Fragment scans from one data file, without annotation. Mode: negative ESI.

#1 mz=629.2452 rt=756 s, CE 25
346.1579 / 11 | 345.1545 / 100 | 283.0812 / 21 | 113.0230 / 10

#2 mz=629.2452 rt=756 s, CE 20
346.1579 / 12 | 345.1546 / 100 | 283.0814 / 27

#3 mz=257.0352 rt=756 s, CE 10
257.0346 / 100 | 229.0396 / 1 | 228.9605 / 1 | 210.9497 / 2

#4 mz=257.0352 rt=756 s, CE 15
257.0346 / 100 | 229.0396 / 6 | 228.9605 / 1 | 210.9497 / 2

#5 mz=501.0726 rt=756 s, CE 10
501.0712 / 100 | 421.1146 / 3 | 325.0391 / 14

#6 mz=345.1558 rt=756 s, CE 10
345.1556 / 100

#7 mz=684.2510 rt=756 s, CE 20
538.1420 / 6 | 399.0739 / 4 | 345.1545 / 10 | 339.0904 / 11 | 338.0871 / 100 | 175.0234 / 11 | 113.0230 / 14

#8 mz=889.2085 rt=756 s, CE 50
259.0271 / 5 | 238.9857 / 4 | 225.0061 / 4 | 224.9701 / 9 | 222.9907 / 31 | 212.9700 / 7 | 210.9907 / 16 | 209.9829 / 6 |
198.9543 / 5 | 196.9750 / 14 | 194.9957 / 19 | 184.9750 / 11 | 182.9957 / 7 | 170.9593 / 12 | 168.9800 / 100 | 156.9799 / 12 |
143.0006 / 5 | 142.9643 / 9 | 140.9850 / 12 | 128.9850 / 5 | 114.9693 / 5 | 113.0224 / 6 | 99.0067 / 6

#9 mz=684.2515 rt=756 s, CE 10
345.1548 / 5 | 339.0908 / 10 | 338.0876 / 100

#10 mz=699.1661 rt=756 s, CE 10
699.1650 / 60 | 361.0727 / 10 | 360.0694 / 100 | 339.0902 / 4 | 338.0874 / 45

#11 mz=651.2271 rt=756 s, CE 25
651.2265 / 16 | 346.1580 / 12 | 345.1547 / 100 | 283.0814 / 32 | 175.0236 / 4 | 113.0231 / 11

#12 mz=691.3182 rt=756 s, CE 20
346.1579 / 11 | 345.1545 / 100

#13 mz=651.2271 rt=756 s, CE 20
651.2263 / 82 | 497.0606 / 9 | 389.0031 / 5 | 346.1581 / 12 | 345.1547 / 100 | 283.0814 / 38 | 113.0231 / 6

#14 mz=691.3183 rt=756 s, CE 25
346.1580 / 12 | 345.1546 / 100

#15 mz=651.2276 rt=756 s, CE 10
651.2266 / 100 | 605.1172 / 1 | 367.0661 / 1 | 345.1553 / 2 | 283.0820 / 1

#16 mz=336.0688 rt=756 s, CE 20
336.0682 / 100 | 256.1112 / 34

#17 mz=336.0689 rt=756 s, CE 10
336.0682 / 100 | 256.1109 / 1

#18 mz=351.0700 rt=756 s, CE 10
351.0701 / 80 | 284.0856 / 12 | 283.0822 / 100

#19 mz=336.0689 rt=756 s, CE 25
336.0682 / 65 | 256.1112 / 100

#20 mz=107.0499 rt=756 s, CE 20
107.0500 / 100 | 106.0422 / 2

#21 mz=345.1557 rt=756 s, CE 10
345.1554 / 100

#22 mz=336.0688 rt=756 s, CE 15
336.0682 / 100 | 256.1112 / 5

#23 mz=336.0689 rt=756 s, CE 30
336.0682 / 16 | 256.1113 / 100

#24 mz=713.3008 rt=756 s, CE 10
713.2998 / 100 | 668.1964 / 1 | 667.1917 / 4 | 367.0664 / 2 | 345.1551 / 3

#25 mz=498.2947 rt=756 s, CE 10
498.2935 / 100 | 454.2672 / 1 | 431.0638 / 1 | 429.9264 / 1 | 175.0245 / 1 | 113.0239 / 1

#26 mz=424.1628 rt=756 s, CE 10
424.1617 / 100 | 357.1182 / 1 | 294.8852 / 1 | 200.9649 / 1 | 175.0247 / 1 | 113.0239 / 1

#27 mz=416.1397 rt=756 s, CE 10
416.1384 / 100 | 348.9853 / 1 | 348.1741 / 1 | 336.0811 / 1 | 280.9981 / 1 | 240.0052 / 1 | 239.0019 / 1 | 175.0243 / 1

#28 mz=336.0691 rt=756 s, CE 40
256.1113 / 100 | 155.9984 / 10

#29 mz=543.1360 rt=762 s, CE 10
543.1353 / 100 | 496.9924 / 2 | 283.0818 / 1

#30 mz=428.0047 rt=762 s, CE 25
428.0043 / 12 | 384.0101 / 15 | 383.0066 / 100 | 356.0149 / 6 | 355.0116 / 19 | 340.0198 / 6 | 339.0165 / 48 | 338.0087 / 26 |
278.9955 / 5 | 261.9927 / 5 | 248.9847 / 5 | 245.9462 / 19 | 229.9511 / 6 | 212.9484 / 15 | 188.9484 / 8 | 186.9327 / 14 |
184.9534 / 14 | 171.9455 / 47 | 158.9376 / 7 | 113.0234 / 14 | 71.0128 / 5

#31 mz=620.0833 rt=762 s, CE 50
424.0090 / 12 | 396.0140 / 6 | 355.0112 / 22 | 352.0241 / 7 | 339.0162 / 24 | 293.0108 / 7 | 275.0002 / 6 | 248.9845 / 18 |
246.9535 / 20 | 230.9586 / 13 | 228.9430 / 7 | 227.9350 / 10 | 226.9636 / 11 | 220.9894 / 11 | 212.9479 / 40 | 204.9944 / 6 |
200.9480 / 10 | 199.9400 / 19 | 186.9322 / 10 | 184.9529 / 100 | 172.9531 / 6 | 171.9450 / 23 | 169.9293 / 6 | 168.9579 / 32 |
158.9372 / 21 | 156.9579 / 20 | 155.9501 / 7 | 142.9422 / 17 | 141.9344 / 9 | 140.9630 / 10 | 130.9422 / 19 | 114.9473 / 25 |
111.0072 / 18 | 107.0487 / 9 | 99.0072 / 9 | 71.0123 / 10

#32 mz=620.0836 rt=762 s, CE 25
620.0826 / 100 | 513.0317 / 3 | 512.0250 / 6 | 451.0323 / 7 | 445.0584 / 2 | 437.0166 / 2 | 425.0156 / 1 | 424.0089 / 3 |
411.0011 / 1 | 409.0218 / 7 | 397.0215 / 6 | 396.0135 / 3 | 381.0268 / 2 | 372.0138 / 1 | 355.0112 / 7 | 342.9750 / 2 |
339.0161 / 1 | 337.0008 / 1 | 300.9640 / 1 | 288.9642 / 2 | 283.0813 / 2 | 280.9743 / 4 | 275.0001 / 1 | 266.9583 / 1 |
254.9586 / 1 | 252.9790 / 1 | 248.9842 / 1 | 246.9537 / 2 | 238.9635 / 1 | 228.9426 / 1 | 227.9347 / 1 | 226.9636 / 4 |
212.9477 / 1 | 210.9685 / 1 | 184.9530 / 6 | 113.0228 / 1

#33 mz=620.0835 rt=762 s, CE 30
620.0826 / 100 | 513.0288 / 3 | 512.0250 / 18 | 451.0324 / 4 | 445.0582 / 4 | 437.0167 / 3 | 425.0145 / 3 | 424.0090 / 13 |
411.0011 / 4 | 409.0218 / 16 | 397.0209 / 7 | 396.0138 / 14 | 381.0270 / 4 | 372.0138 / 6 | 355.0112 / 17 | 339.0162 / 4 |
337.0010 / 2 | 300.9642 / 3 | 288.9641 / 4 | 287.9562 / 2 | 280.9744 / 5 | 275.0003 / 2 | 254.9585 / 2 | 248.9843 / 2 |
246.9536 / 4 | 238.9637 / 3 | 228.9431 / 3 | 227.9350 / 4 | 226.9636 / 9 | 212.9479 / 5 | 210.9686 / 3 | 199.9401 / 2 |
184.9529 / 17 | 171.9451 / 2 | 168.9580 / 2 | 113.0229 / 3

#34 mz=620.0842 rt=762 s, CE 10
620.0830 / 100 | 513.0331 / 1 | 283.0815 / 1

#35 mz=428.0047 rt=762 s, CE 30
384.0097 / 9 | 383.0066 / 61 | 355.0116 / 14 | 340.0198 / 13 | 339.0167 / 100 | 338.0078 / 6 | 248.9848 / 6 | 245.9462 / 7 |
235.0056 / 5 | 230.9590 / 4 | 218.0027 / 5 | 212.9483 / 17 | 188.9483 / 6 | 186.9327 / 15 | 184.9534 / 16 | 171.9455 / 43 |
168.9585 / 4 | 162.8925 / 4 | 158.9377 / 8 | 142.9427 / 7 | 113.0234 / 15 | 85.0284 / 5 | 71.0128 / 7

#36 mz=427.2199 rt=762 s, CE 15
427.2193 / 100 | 359.1354 / 1 | 187.0877 / 1 | 175.0249 / 1 | 113.0243 / 1

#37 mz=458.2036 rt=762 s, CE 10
458.2026 / 100 | 390.0889 / 1 | 322.8867 / 2 | 175.0245 / 2 | 113.0240 / 1

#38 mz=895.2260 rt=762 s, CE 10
895.2254 / 89 | 590.1562 / 15 | 589.1531 / 100 | 284.0848 / 4 | 283.0814 / 57

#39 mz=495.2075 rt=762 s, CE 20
495.2063 / 11 | 427.2188 / 100

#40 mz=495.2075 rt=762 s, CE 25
427.2188 / 100

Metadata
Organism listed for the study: Homo sapiens
Dataset: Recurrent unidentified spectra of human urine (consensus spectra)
